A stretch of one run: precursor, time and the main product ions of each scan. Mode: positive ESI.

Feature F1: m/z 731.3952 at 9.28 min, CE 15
#mz|RelativeIntensity
115.0893|40
184.0741|81
286.1805|38
383.2206|28
383.2316|100
534.2972|35
671.8459|28
694.3961|54
694.8911|33
731.3977|75

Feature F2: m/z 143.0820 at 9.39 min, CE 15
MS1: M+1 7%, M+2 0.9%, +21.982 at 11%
#mz|RelativeIntensity
100.0786|41
101.0704|25
102.0585|13
115.0322|20
143.0820|100

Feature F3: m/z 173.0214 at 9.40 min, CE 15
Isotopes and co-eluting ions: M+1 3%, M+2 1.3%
#mz|RelativeIntensity
100.4319|100
110.2520|69
124.0396|82
131.1919|52
133.0600|85
157.0453|48

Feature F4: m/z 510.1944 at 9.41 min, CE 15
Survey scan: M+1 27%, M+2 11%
#mz|RelativeIntensity
126.0250|18
139.0989|9
149.0835|13
167.0934|26
185.0985|100
186.1042|19
230.0954|7
253.1124|11
281.1072|27
392.2291|20

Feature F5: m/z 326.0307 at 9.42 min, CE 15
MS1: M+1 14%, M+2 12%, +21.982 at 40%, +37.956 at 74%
#mz|RelativeIntensity
120.0801|65
127.0328|60
180.0880|99
184.0487|72
184.0915|98
186.2232|65
231.0420|100
241.9890|89
309.7963|61
311.0062|80

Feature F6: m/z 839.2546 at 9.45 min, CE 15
#mz|RelativeIntensity
120.0824|100
170.0953|58
172.1131|74
261.1591|57
272.9799|71
299.9509|64
681.5389|83
795.9124|62
811.5891|57
826.4654|95

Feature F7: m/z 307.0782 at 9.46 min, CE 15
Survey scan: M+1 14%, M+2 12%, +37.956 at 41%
#mz|RelativeIntensity
122.0619|16
127.0318|100
132.8856|40
143.0297|37
160.8809|18
162.0573|26
174.0930|20
185.1018|19
219.0435|21
262.1797|21

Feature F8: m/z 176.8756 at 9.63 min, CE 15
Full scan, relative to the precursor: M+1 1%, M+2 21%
#mz|RelativeIntensity
102.0919|25
132.8891|13
134.0708|16
147.0799|17
176.8769|100

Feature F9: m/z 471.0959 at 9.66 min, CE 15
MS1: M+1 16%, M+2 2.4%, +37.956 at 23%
#mz|RelativeIntensity
128.0468|1
176.8758|100
176.9987|1
178.8740|41
189.8296|1
232.8327|1
338.7860|1
471.0965|10

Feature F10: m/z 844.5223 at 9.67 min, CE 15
#mz|RelativeIntensity
176.8757|100
178.8738|16
452.6975|34
454.7016|14
605.6390|8
785.4458|37
785.4612|18
786.4603|16
787.4609|11
844.5208|42

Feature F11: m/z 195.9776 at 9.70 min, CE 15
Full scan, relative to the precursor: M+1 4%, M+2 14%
#mz|RelativeIntensity
136.0992|100
144.0844|37
153.9492|25

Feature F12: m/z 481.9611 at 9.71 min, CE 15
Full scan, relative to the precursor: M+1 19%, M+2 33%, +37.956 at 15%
#mz|RelativeIntensity
132.8881|12
176.8746|100
178.8747|23
186.8952|44
197.9762|19
230.8839|63
230.8887|60
232.8867|16
268.8421|34
481.9641|15

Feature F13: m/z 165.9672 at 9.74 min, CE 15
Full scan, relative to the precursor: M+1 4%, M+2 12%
#mz|RelativeIntensity
108.3523|69
120.5552|56
141.3288|39
147.6288|100

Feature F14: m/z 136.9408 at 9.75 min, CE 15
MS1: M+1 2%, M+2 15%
#mz|RelativeIntensity
110.0341|100
119.0307|41
119.0413|78

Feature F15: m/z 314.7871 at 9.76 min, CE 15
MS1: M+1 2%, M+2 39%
#mz|RelativeIntensity
146.0931|2
148.0890|2
155.9540|2
176.8770|100
177.0158|2
178.8752|21
180.8785|1
223.9680|2
225.1273|2
251.0713|2

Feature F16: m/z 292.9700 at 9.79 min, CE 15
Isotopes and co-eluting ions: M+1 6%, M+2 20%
#mz|RelativeIntensity
109.0651|43
130.9298|53
162.1578|43
165.9670|100
173.8619|44
213.1075|39
223.0532|37
272.2399|39
279.7816|40
288.2558|41

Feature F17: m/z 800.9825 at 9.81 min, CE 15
#mz|RelativeIntensity
165.9676|100
167.9655|10
176.8761|78
178.8743|15
195.9768|12
292.9703|49
419.9659|11
419.9765|15
701.9826|16
703.9784|16

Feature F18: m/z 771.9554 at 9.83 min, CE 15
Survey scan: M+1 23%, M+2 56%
#mz|RelativeIntensity
165.9672|36
176.8754|100
178.8726|20
195.9780|6
292.9702|16
314.7848|6
419.9744|7
452.7012|16
454.6995|5
592.6019|6

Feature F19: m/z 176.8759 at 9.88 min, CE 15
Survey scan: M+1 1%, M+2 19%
#mz|RelativeIntensity
113.0787|11
115.9974|12
117.0611|16
117.0996|11
131.8381|11
131.8802|15
132.8849|30
135.0445|10
152.8862|29
176.8760|100

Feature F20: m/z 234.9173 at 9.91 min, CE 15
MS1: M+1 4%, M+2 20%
#mz|RelativeIntensity
102.5108|64
108.0231|100
122.5826|34
180.1603|34
203.8116|68

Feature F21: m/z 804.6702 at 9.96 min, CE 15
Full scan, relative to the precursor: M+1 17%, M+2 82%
#mz|RelativeIntensity
176.8759|100
178.8737|12
314.7875|40
316.7859|10
370.7534|9
412.7636|19
414.7610|9
452.6975|7
454.6971|4
510.7400|5

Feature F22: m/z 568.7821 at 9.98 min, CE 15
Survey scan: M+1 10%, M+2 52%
#mz|RelativeIntensity
176.8758|100
178.8739|21
178.9518|1

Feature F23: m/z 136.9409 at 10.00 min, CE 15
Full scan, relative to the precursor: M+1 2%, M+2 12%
#mz|RelativeIntensity
104.8481|69
109.0856|85
109.1350|68
110.1120|58
110.9947|90
120.0458|94
125.9162|100
129.1012|75
131.9932|64
133.0473|58

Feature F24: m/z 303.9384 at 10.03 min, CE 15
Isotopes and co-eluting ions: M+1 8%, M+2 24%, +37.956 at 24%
#mz|RelativeIntensity
135.0056|18
202.0831|11
207.9916|9
212.2401|100
214.2512|7
235.1335|8
243.9217|12
248.9919|9
250.9856|9
291.2441|10

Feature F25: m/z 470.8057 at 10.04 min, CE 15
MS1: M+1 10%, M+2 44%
#mz|RelativeIntensity
176.8758|100
178.8736|23

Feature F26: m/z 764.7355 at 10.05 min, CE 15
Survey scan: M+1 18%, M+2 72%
#mz|RelativeIntensity
176.8756|100
178.8739|14
314.7882|7
316.7857|3
330.8198|3
370.7554|2
372.7508|2
372.8271|5
372.8343|2
412.7636|3

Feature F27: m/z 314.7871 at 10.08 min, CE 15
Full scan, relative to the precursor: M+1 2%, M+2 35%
#mz|RelativeIntensity
103.9000|1
132.8865|2
176.8757|100
178.1751|2
178.8690|6
178.8746|24
180.8740|2
213.0330|1
232.0994|2
243.2310|1

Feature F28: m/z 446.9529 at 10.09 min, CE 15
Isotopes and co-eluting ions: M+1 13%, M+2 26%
#mz|RelativeIntensity
176.8751|70
178.8743|28
220.9713|26
274.9777|18
332.0043|21
350.0202|19
387.9692|56
389.9686|27
419.9391|100
419.9523|17

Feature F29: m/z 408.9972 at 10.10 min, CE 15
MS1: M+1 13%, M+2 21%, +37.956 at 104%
#mz|RelativeIntensity
168.0076|2
176.8757|100
180.8698|2
220.9651|3
279.9618|4
320.0077|2
332.0081|3
345.0407|2
350.0179|6
381.9882|5

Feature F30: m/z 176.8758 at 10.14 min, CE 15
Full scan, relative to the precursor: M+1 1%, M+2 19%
#mz|RelativeIntensity
102.0924|79
107.9828|87
113.9449|100
122.0344|70
133.8962|60
137.0858|72
142.1653|60
146.8283|66
165.8786|87
176.8783|92

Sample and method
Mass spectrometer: Waters SYNAPT G2-S
